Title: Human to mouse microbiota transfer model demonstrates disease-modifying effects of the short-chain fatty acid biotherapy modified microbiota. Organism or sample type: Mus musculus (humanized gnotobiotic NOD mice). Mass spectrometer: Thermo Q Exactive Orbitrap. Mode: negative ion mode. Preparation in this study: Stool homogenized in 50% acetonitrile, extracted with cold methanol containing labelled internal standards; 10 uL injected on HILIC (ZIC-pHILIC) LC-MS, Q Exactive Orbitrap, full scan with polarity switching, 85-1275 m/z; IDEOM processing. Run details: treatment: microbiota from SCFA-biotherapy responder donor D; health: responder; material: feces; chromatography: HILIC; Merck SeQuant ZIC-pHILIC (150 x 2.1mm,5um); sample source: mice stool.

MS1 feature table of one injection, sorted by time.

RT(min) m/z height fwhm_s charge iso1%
5.04 115.076 2.2e6 22 - -
5.04 426.159 1.5e6 9 - -
5.04 241.144 1.4e6 8 - -
5.04 485.222 1.3e6 17 - -
5.04 211.568 1.2e6 15 - -
5.04 226.108 1.1e6 8 - -
5.04 219.571 9.7e5 5 - -
5.04 519.330 9.2e5 15 - -
5.04 372.150 7.9e5 10 - -
5.04 338.172 6.7e5 14 - -
5.06 319.074 2.5e6 20 2 48
5.06 356.182 1.3e6 14 - -
5.06 350.172 1.1e6 8 - -
5.06 405.160 1.0e6 8 - -
5.06 515.121 8.8e5 19 - -
5.06 265.071 8.7e5 13 - -
5.06 158.095 8.6e5 9 - -
5.06 309.098 8.5e5 15 - -
5.06 259.156 7.9e5 7 - -
5.06 290.103 7.8e5 25 - -
5.06 429.198 7.4e5 14 - -
5.06 335.161 5.8e5 5 - -
5.07 289.112 2.2e6 20 - -
5.07 248.093 1.9e6 24 - -
5.07 316.187 1.5e6 16 - -
5.07 265.144 1.4e6 16 - -
5.07 325.092 1.3e6 22 - -
5.07 200.093 1.2e6 28 - -
5.07 279.123 8.9e5 12 - -
5.07 174.097 6.3e5 9 - -
5.07 255.087 6.1e5 42 - -
5.07 611.257 6.0e5 7 - -
5.07 314.108 6.0e5 22 - -
5.07 347.077 5.8e5 25 - -
5.09 381.228 1.9e6 23 - -
5.09 244.118 1.2e6 18 - -
5.09 333.147 1.1e6 11 - -
5.09 649.272 9.4e5 6 - -
5.09 307.121 7.8e5 5 - -
5.09 438.138 7.0e5 5 - -
5.09 304.069 6.5e5 15 - -
5.09 227.140 6.1e5 15 - -
5.10 639.155 1.4e6 24 - -
5.10 212.093 7.9e5 23 - -
5.10 271.119 7.3e5 5 - -
5.10 616.222 6.4e5 19 - -
5.10 363.181 6.4e5 15 - -
5.10 329.067 5.5e5 21 - -
5.12 254.103 2.1e6 20 - -
5.12 287.056 1.1e6 17 - -
5.12 553.319 8.4e5 14 - -
5.12 308.114 7.8e5 26 - -
5.12 342.167 6.9e5 17 - -
5.12 379.103 6.8e5 20 - -
5.12 483.313 6.5e5 18 - -
5.12 472.351 5.9e5 32 - -
5.12 304.083 5.4e5 22 - -
5.12 565.283 5.4e5 7 - -
5.12 254.067 5.3e5 18 - -
5.14 238.072 1.5e6 87 - -
5.14 337.092 1.3e6 27 - -
5.14 237.124 9.2e5 27 - -
5.14 335.077 5.3e5 6 - -
5.14 455.352 4.9e5 21 - -
5.14 301.074 4.7e5 12 - -
5.14 180.067 4.6e5 5 - -
5.14 172.105 4.1e5 5 - -
5.15 365.135 1.5e6 20 - -
5.15 535.363 1.0e6 64 - -
5.15 262.072 6.8e5 27 - -
5.15 222.077 6.6e5 17 - -
5.15 556.325 6.4e5 43 - -
5.15 362.124 6.2e5 5 - -
5.15 334.093 4.6e5 24 - -
5.15 232.063 4.4e5 5 - -
5.17 375.178 1.7e6 24 - -
5.17 277.072 9.4e5 19 - -
5.17 259.130 8.8e5 19 - -
5.17 399.166 6.8e5 11 - -
5.17 277.122 6.6e5 41 - -
5.17 395.098 6.1e5 32 - -
5.17 114.936 4.8e5 27 - -
5.18 347.135 2.4e6 17 - -
5.18 263.058 1.1e6 18 - -
5.18 321.098 7.1e5 28 - -
5.18 219.175 6.8e5 16 - -
5.18 369.177 6.4e5 14 - -
5.18 315.051 5.9e5 25 - -
5.18 215.092 5.5e5 8 - -
5.18 271.131 5.4e5 13 - -
5.18 167.020 5.0e5 24 - -
5.18 412.154 4.9e5 13 - -
5.18 327.136 4.9e5 18 - -
5.18 283.062 4.7e5 5 - -
5.18 502.360 4.6e5 35 - -
5.20 303.089 1.7e6 25 - -
5.20 459.375 9.2e5 27 - -
5.20 215.140 8.6e5 23 - -
5.20 304.615 8.1e5 14 - -
5.20 324.108 6.9e5 21 - -
5.20 303.181 5.2e5 7 - -
5.20 179.070 5.0e5 16 - -
5.20 230.103 4.8e5 31 - -
5.20 232.118 3.5e5 8 - -
5.21 488.239 1.2e6 17 - -
5.21 291.054 1.1e6 20 - -
5.21 315.098 9.2e5 17 - -
5.21 208.062 9.0e5 33 - -
5.21 377.087 8.3e5 20 - -
5.21 336.109 7.5e5 26 - -
5.21 318.098 7.5e5 20 - -
5.21 260.114 6.4e5 41 - -
5.21 268.119 6.2e5 13 - -
5.21 208.098 5.0e5 8 - -
5.21 230.139 4.9e5 9 - -
5.21 278.067 4.6e5 9 - -
5.21 239.093 3.5e5 36 - -
5.23 129.056 2.0e6 28 - -
5.23 270.098 1.2e6 25 - -
5.23 227.092 1.0e6 25 - -
5.23 475.370 9.2e5 63 - -
5.23 306.098 7.8e5 25 - -
5.23 283.130 5.6e5 29 - -
5.23 331.151 5.6e5 27 - -
5.23 206.082 5.1e5 12 - -
5.23 257.082 5.0e5 34 - -
5.23 258.098 4.8e5 8 - -
5.23 299.056 4.7e5 9 - -
5.23 287.092 3.7e5 56 - -
5.24 293.151 2.6e6 23 - -
5.24 321.146 1.5e6 20 - -
5.24 281.067 1.1e6 21 - -
5.24 307.083 9.9e5 17 - -
5.24 359.146 7.9e5 20 - -
5.24 279.052 6.3e5 20 - -
5.24 237.077 6.1e5 20 - -
5.24 220.097 6.0e5 12 - -
5.24 245.114 5.8e5 15 - -
5.24 328.152 5.7e5 34 - -
5.24 372.214 5.7e5 15 - -
5.24 334.129 5.6e5 7 - -
5.24 387.178 4.4e5 10 - -
5.24 164.035 4.4e5 44 - -
5.24 311.127 3.2e5 5 - -
5.26 293.067 2.0e6 24 - -
5.26 244.082 1.3e6 37 - -
5.26 297.041 1.1e6 45 - -
5.26 311.077 1.0e6 33 - -
5.26 554.140 7.2e5 21 - -
5.26 186.113 5.9e5 24 - -
5.26 199.109 5.1e5 24 - -
5.26 339.107 4.4e5 15 - -
5.26 309.062 4.3e5 6 - -
5.27 224.093 1.4e6 35 - -
5.27 197.082 5.3e5 20 - -
5.27 274.130 5.1e5 12 - -
5.27 457.336 4.1e5 8 - -
5.27 308.076 3.7e5 39 - -
5.27 563.153 3.5e5 13 - -
5.29 315.144 7.0e5 26 - -
5.29 184.098 5.5e5 9 - -
5.29 361.161 5.3e5 28 - -
5.29 355.162 5.0e5 11 - -
5.29 143.071 3.6e5 9 - -
5.29 384.178 3.6e5 7 - -
5.30 114.069 1.2e6 23 - -
5.30 287.176 9.0e5 15 - -
5.30 210.077 8.7e5 80 - -
5.30 605.405 7.1e5 63 - -
5.30 348.166 6.1e5 24 - -
5.30 230.148 5.0e5 25 - -
5.30 183.049 4.6e5 15 - -
5.30 309.222 4.1e5 15 - -
5.30 335.077 4.0e5 7 - -
5.30 252.135 3.5e5 16 - -
5.30 284.077 3.4e5 6 - -
5.32 256.065 2.0e6 32 - -
5.32 215.104 6.0e5 29 - -
5.32 322.093 5.5e5 32 - -
5.32 279.100 5.0e5 20 - -
5.32 232.062 4.5e5 7 - -
5.32 218.047 4.3e5 28 - -
5.32 362.124 4.3e5 14 - -
5.32 338.124 3.3e5 9 - -
5.33 94.980 1.7e6 56 - -
5.33 281.046 4.4e5 20 - -
5.33 263.071 3.3e5 16 - -
5.33 112.999 2.9e5 9 - -
5.35 269.102 8.3e5 18 - -
5.35 465.302 8.2e5 19 - -
5.35 518.356 5.9e5 61 - -
5.35 312.121 5.7e5 18 - -
5.35 328.236 3.9e5 15 - -
5.35 327.119 3.7e5 27 - -
5.35 243.135 3.3e5 13 - -
5.35 323.143 3.3e5 14 - -
5.35 289.086 3.2e5 10 - -
5.35 255.098 2.7e5 20 - -
5.36 405.049 6.8e5 64 - -
5.36 226.108 4.9e5 12 - -
5.36 280.118 3.6e5 24 - -
5.36 90.971 3.3e5 30 - -
5.36 323.626 3.3e5 8 - -
5.36 343.151 3.2e5 7 - -
5.38 531.298 8.0e5 13 - -
5.38 190.054 5.6e5 29 - -
5.38 433.331 4.1e5 27 - -
5.38 257.103 2.9e5 7 - -
5.39 363.145 5.1e5 25 - -
5.39 182.028 3.3e5 29 - -
5.39 380.099 3.1e5 15 - -
5.41 123.902 1.0e6 49 - -
5.41 322.142 6.1e5 23 - -
5.41 225.161 3.7e5 22 - -
5.41 117.056 3.3e5 8 - -
5.41 258.098 3.0e5 14 - -
5.41 499.303 3.0e5 15 - -
5.42 301.217 4.1e5 22 - -
5.42 248.058 4.0e5 62 - -
5.42 270.033 3.5e5 5 - -
5.42 606.409 2.9e5 5 - -
5.42 149.061 2.8e5 11 - -
5.44 125.900 6.9e5 39 - -
5.44 281.114 4.0e5 5 - -
5.44 332.113 3.6e5 7 - -
5.44 299.075 2.9e5 6 - -
5.45 103.040 8.8e5 29 - -
5.45 215.057 5.8e5 17 - -
5.45 143.071 3.6e5 12 - -
5.45 199.170 3.5e5 36 - -
5.45 342.167 3.5e5 7 - -
5.45 249.042 3.3e5 25 - -
5.45 207.067 2.9e5 8 - -
5.47 302.172 8.9e5 33 - -
5.47 483.312 4.5e5 9 - -
5.47 181.069 3.7e5 15 - -
5.48 243.087 7.1e5 33 - -
5.48 213.087 3.1e5 31 - -
5.48 153.056 2.9e5 31 - -
5.48 409.222 2.8e5 14 - -
5.50 265.120 4.2e5 50 - -
5.50 367.212 3.5e5 13 - -
5.51 313.092 4.9e5 23 - -
5.51 87.009 3.1e5 5 - -
5.51 455.317 2.8e5 9 - -
5.51 211.081 2.7e5 5 - -
5.53 100.985 2.0e6 33 - -
5.53 284.126 1.6e6 91 - -
5.53 235.170 2.9e5 5 - -
5.53 353.087 2.9e5 12 - -
5.53 122.967 2.6e5 10 - -
5.54 289.629 3.0e5 9 - -
5.54 301.092 2.6e5 18 - -
5.56 282.640 7.1e5 6 - -
5.56 515.121 4.7e5 39 - -
5.57 96.970 4.7e5 46 - -
5.57 153.019 4.0e5 5 - -
5.57 213.186 3.3e5 8 - -
5.57 340.158 2.7e5 21 - -
5.57 236.092 2.5e5 6 - -
5.59 102.064 3.2e5 33 - -
5.59 263.129 3.1e5 28 - -
5.59 206.046 2.7e5 6 - -
5.60 536.264 2.7e5 5 - -
5.60 309.222 2.7e5 5 - -
5.62 166.054 1.2e6 52 - -
5.62 130.087 3.1e5 36 - -
5.62 324.080 3.0e5 18 - -
5.62 359.146 2.9e5 21 - -
5.62 365.087 2.6e5 12 - -
5.63 203.129 2.7e5 7 - -
5.65 137.061 2.9e5 13 - -
5.65 235.118 2.9e5 13 - -
5.65 377.290 2.7e5 8 - -
5.65 199.134 2.5e5 10 - -
5.67 457.335 3.6e5 6 - -
5.67 329.232 3.0e5 5 - -
5.67 332.114 2.9e5 10 - -
5.68 101.024 3.1e5 24 - -
5.68 226.108 3.0e5 13 - -
5.68 333.191 2.6e5 6 - -
5.70 394.113 2.9e5 7 - -
5.70 504.341 2.8e5 8 - -
5.70 184.968 2.6e5 12 - -
5.71 409.223 3.6e5 19 - -
5.71 273.062 3.3e5 7 - -
5.71 339.108 3.1e5 16 - -
5.71 344.216 2.7e5 10 - -
5.73 244.118 2.7e5 8 - -
5.74 809.466 3.1e5 12 - -
5.74 421.160 3.0e5 15 - -
5.76 91.022 1.3e6 48 - -
5.76 172.106 3.2e5 13 - -
5.77 229.108 3.0e5 15 - -
5.77 279.100 2.6e5 10 - -
5.79 284.148 6.8e5 24 - -
5.79 376.103 5.9e5 66 - -
5.79 169.087 2.7e5 15 - -
5.80 187.097 3.1e5 5 - -
5.80 341.146 2.9e5 5 - -
5.82 385.092 5.6e5 18 - -
5.82 259.118 3.6e5 30 - -
5.82 247.082 2.8e5 19 - -
5.82 170.082 2.6e5 25 - -
5.83 568.302 4.4e5 35 - -
5.83 300.108 3.8e5 15 - -
5.85 491.366 5.4e5 62 - -
5.85 406.268 4.2e5 27 - -
5.85 536.366 4.1e5 33 - -
5.86 269.084 3.5e5 9 - -
5.86 143.071 3.0e5 14 - -
5.88 380.099 3.2e5 6 - -
5.89 263.140 3.1e5 7 - -
5.89 294.071 2.9e5 8 - -
5.89 164.071 2.9e5 12 - -
5.91 272.093 8.7e5 21 - -
5.91 261.126 3.1e5 5 - -
5.92 299.056 4.7e5 44 - -
5.92 457.334 3.3e5 7 - -
5.92 272.161 3.0e5 15 - -
5.92 266.103 2.9e5 11 - -
5.92 174.097 2.8e5 8 - -
5.92 275.077 2.6e5 5 - -
5.94 293.067 1.9e6 22 - -
5.94 94.980 1.6e6 54 - -
5.94 301.144 1.4e6 27 1 20
5.94 305.626 6.2e5 15 - -
5.94 263.128 3.8e5 5 - -
5.94 377.290 3.7e5 8 - -
5.94 305.067 3.7e5 45 - -
5.94 359.125 2.9e5 7 - -
5.94 273.134 2.6e5 10 - -
5.95 319.130 4.8e5 12 - -
5.95 267.123 4.1e5 5 - -
5.95 351.108 3.4e5 13 - -
5.95 284.112 3.4e5 22 - -
5.95 316.102 2.9e5 17 - -
5.95 253.119 2.6e5 18 - -
5.97 491.262 7.4e5 14 - -
5.97 425.290 7.2e5 16 - -
5.97 297.061 6.3e5 23 - -
5.97 307.083 6.1e5 16 - -
5.97 465.321 5.3e5 18 - -
5.97 362.124 4.0e5 40 - -
5.97 367.212 3.6e5 20 - -
5.97 457.341 2.8e5 6 - -
5.97 262.108 2.7e5 18 - -
5.98 129.056 2.1e6 14 - -
5.98 209.082 1.1e6 17 - -
5.98 287.128 7.7e5 16 - -
5.98 597.144 7.3e5 36 - -
5.98 330.203 6.4e5 14 - -
5.98 677.331 4.7e5 13 - -
5.98 304.068 4.1e5 16 - -
5.98 365.086 4.0e5 28 - -
5.98 162.023 3.8e5 20 - -
5.98 278.067 3.1e5 20 - -
5.98 274.073 3.0e5 8 - -
5.98 301.073 2.9e5 27 - -
5.98 202.108 2.7e5 20 - -
6.00 267.087 9.5e5 18 - -
6.00 195.030 8.5e5 26 - -
6.00 299.128 7.5e5 17 - -
6.00 381.191 7.3e5 5 - -
6.00 112.971 7.1e5 5 - -
6.00 112.976 5.6e5 8 - -
6.00 138.056 5.1e5 24 - -
6.00 304.118 5.1e5 29 - -
6.00 224.056 4.5e5 69 - -
6.00 361.092 4.0e5 34 - -
6.00 315.167 3.8e5 62 - -
6.00 155.071 3.4e5 16 - -
6.00 314.068 3.0e5 15 - -
6.00 332.042 2.5e5 5 - -
6.00 222.041 2.5e5 14 - -
6.01 383.038 6.6e5 12 - -
6.01 183.066 6.2e5 16 - -
6.01 269.006 5.8e5 12 - -
6.01 203.092 4.0e5 6 - -
6.01 222.088 4.0e5 5 - -
6.01 185.082 3.7e5 8 - -
6.01 143.035 3.2e5 12 - -
6.01 218.046 3.1e5 24 - -
6.01 267.065 2.9e5 11 - -
6.01 912.010 2.9e5 8 - -
6.01 287.023 2.7e5 5 - -
6.03 174.986 2.6e6 13 - -
6.03 243.125 1.4e6 68 - -
6.03 315.098 1.1e6 19 - -
6.03 324.157 4.8e5 17 - -
6.03 343.102 4.8e5 44 - -
6.03 305.106 3.9e5 34 - -
6.03 361.162 3.9e5 21 - -
6.04 267.030 1.7e6 37 1 18
6.04 301.056 6.9e5 18 - -
6.04 167.020 5.8e5 24 - -
6.04 318.097 5.0e5 21 - -
6.04 290.068 4.3e5 12 - -
6.04 320.114 4.2e5 30 - -
6.04 370.095 4.2e5 11 - -
